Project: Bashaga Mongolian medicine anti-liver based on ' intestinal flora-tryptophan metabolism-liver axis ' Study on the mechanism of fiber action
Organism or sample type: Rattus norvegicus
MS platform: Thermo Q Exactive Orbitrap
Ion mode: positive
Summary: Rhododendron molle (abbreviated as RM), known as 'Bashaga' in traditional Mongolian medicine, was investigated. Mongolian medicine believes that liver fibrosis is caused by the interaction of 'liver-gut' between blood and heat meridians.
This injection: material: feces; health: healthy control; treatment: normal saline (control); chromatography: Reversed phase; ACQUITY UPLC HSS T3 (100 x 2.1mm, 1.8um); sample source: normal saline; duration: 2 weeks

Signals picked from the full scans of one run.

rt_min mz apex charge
8.10 586.4160 5.4e5 -
8.10 293.2474 1.7e5 -
8.10 139.1119 1.6e5 -
8.13 322.2742 1.0e6 -
8.13 423.3623 1.0e6 1
8.13 375.3259 6.5e5 -
8.13 393.3364 2.2e5 -
8.13 464.3465 2.0e5 -
8.13 395.3311 2.0e5 -
8.13 395.2407 1.8e5 -
8.13 515.3366 1.3e5 -
8.13 457.2558 1.3e5 -
8.13 191.1796 1.2e5 -
8.13 113.5188 1.1e5 -
8.13 213.9831 1.0e5 -
8.13 164.0670 9.9e4 -
8.13 136.0619 8.3e4 -
8.17 542.3902 9.0e5 -
8.17 717.3960 7.9e5 1
8.17 481.2930 3.2e5 -
8.17 520.2654 3.0e5 -
8.17 130.1643 2.3e5 -
8.17 365.1363 2.1e5 -
8.17 480.2718 1.9e5 -
8.17 163.0756 1.8e5 -
8.21 311.2582 1.5e6 1
8.21 409.3316 1.4e6 -
8.21 484.3426 1.3e6 -
8.21 391.3360 7.2e5 -
8.21 501.3561 7.0e5 1
8.21 649.4646 5.2e5 1
8.21 225.0912 4.9e5 -
8.21 510.3557 4.4e5 -
8.21 499.3766 3.8e5 -
8.21 739.3776 3.1e5 -
8.21 367.2634 3.0e5 -
8.21 203.1067 3.0e5 -
8.21 130.1540 2.7e5 -
8.21 245.1903 2.4e5 -
8.21 377.2630 2.0e5 -
